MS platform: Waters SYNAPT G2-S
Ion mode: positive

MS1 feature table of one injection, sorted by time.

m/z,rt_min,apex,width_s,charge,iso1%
794.0587,10.03,2.7e3,21,-,-
724.4492,10.03,2.1e3,21,-,-
764.5055,10.03,1.9e3,38,-,-
758.5681,10.09,5.3e5,29,1,43
781.0514,10.09,9.5e3,34,-,-
849.5420,10.09,6.1e3,80,-,-
737.4619,10.09,4.1e3,47,-,-
835.5493,10.09,3.5e3,55,-,-
834.5518,10.09,2.9e3,59,-,-
846.5546,10.09,2.7e3,29,-,-
801.5357,10.09,2.6e3,24,-,-
759.8935,10.09,2.5e3,29,-,-
810.0246,10.09,2.3e3,59,-,-
747.4837,10.09,2.3e3,16,-,-
738.4937,10.09,2.3e3,43,-,-
736.9769,10.09,2.2e3,74,-,-
772.6885,10.09,2.1e3,45,-,-
765.4962,10.15,3.7e3,26,-,-
700.4472,10.15,3.1e3,74,-,-
821.0308,10.15,2.6e3,38,-,-
763.9841,10.15,2.3e3,55,-,-
849.3226,10.15,2.1e3,41,-,-
780.5502,10.23,6.2e5,17,1,43
721.4756,10.23,1.6e4,38,1,56
737.4505,10.23,5.2e3,16,-,-
806.7223,10.23,2.0e3,29,-,-
739.2832,10.23,1.8e3,33,-,-
796.5236,10.29,1.6e5,21,1,42
703.5735,10.29,7.3e3,33,1,50
725.5539,10.29,5.2e3,24,-,-
823.5427,10.29,5.1e3,58,-,-
847.5339,10.29,2.9e3,29,-,-
786.5156,10.29,2.8e3,74,-,-
777.3106,10.29,1.7e3,43,-,-
734.4647,10.38,5.1e3,38,-,-
743.4798,10.38,4.3e3,38,-,-
723.4551,10.38,4.2e3,67,-,-
719.4612,10.38,4.1e3,63,-,-
790.4961,10.38,4.0e3,50,-,-
813.5320,10.38,3.5e3,63,-,-
732.4696,10.38,3.2e3,67,-,-
776.5142,10.38,2.8e3,46,-,-
729.9692,10.38,2.5e3,55,-,-
807.9159,10.38,2.3e3,50,-,-
718.2870,10.38,1.8e3,41,-,-
848.5402,10.44,9.2e3,59,1,41
782.4940,10.44,4.3e3,33,-,-
710.4580,10.44,3.3e3,63,-,-
816.5224,10.44,3.0e3,41,-,-
802.5062,10.44,2.8e3,24,-,-
694.4383,10.44,2.6e3,70,-,-
760.8875,10.44,2.6e3,29,-,-
726.2937,10.44,2.5e3,38,-,-
756.4869,10.52,5.4e3,26,-,-
751.4854,10.52,4.1e3,66,-,-
844.5421,10.52,4.1e3,80,-,-
772.4997,10.52,3.8e3,71,-,-
792.5100,10.52,3.7e3,88,-,-
726.4666,10.52,3.7e3,91,-,-
780.3083,10.52,3.4e3,55,-,-
769.5052,10.52,3.4e3,46,-,-
717.4644,10.52,3.3e3,29,-,-
776.4887,10.52,3.2e3,29,-,-
705.4466,10.52,3.0e3,75,-,-
744.9775,10.52,2.8e3,33,-,-
802.5304,10.52,2.8e3,34,-,-
717.0584,10.52,2.6e3,41,-,-
733.2831,10.52,2.3e3,29,-,-
742.4912,10.52,2.2e3,17,-,-
751.8863,10.52,2.1e3,58,-,-
704.4629,10.52,2.0e3,38,-,-
683.4433,10.52,2.0e3,41,-,-
750.9914,10.52,1.8e3,53,-,-
822.5113,10.52,1.8e3,36,-,-
788.4995,10.58,3.8e3,58,-,-
708.4567,10.58,3.6e3,34,2,51
780.5051,10.58,3.5e3,66,-,-
773.4827,10.58,3.3e3,45,-,-
709.4380,10.58,3.1e3,55,-,-
687.4390,10.58,3.0e3,45,-,-
829.5424,10.58,2.9e3,38,-,-
728.4600,10.58,2.9e3,70,-,-
733.4837,10.58,2.7e3,21,-,-
771.3034,10.58,2.6e3,38,-,-
726.6487,10.58,2.6e3,70,-,-
764.4887,10.58,2.5e3,66,-,-
752.9814,10.58,2.4e3,53,2,106
766.8883,10.58,2.4e3,24,-,-
815.5386,10.58,2.3e3,46,-,-
711.5088,10.58,2.3e3,26,-,-
763.2958,10.58,2.3e3,55,-,-
780.1084,10.58,2.2e3,41,-,-
728.8646,10.58,2.2e3,41,-,-
681.4372,10.58,2.1e3,41,-,-
760.0962,10.58,2.1e3,29,-,-
810.3182,10.58,2.0e3,49,-,-
762.6947,10.58,1.9e3,38,-,-
745.0883,10.58,1.8e3,46,-,-
734.4714,10.64,5.0e3,34,-,-
696.4439,10.64,4.5e3,41,-,-
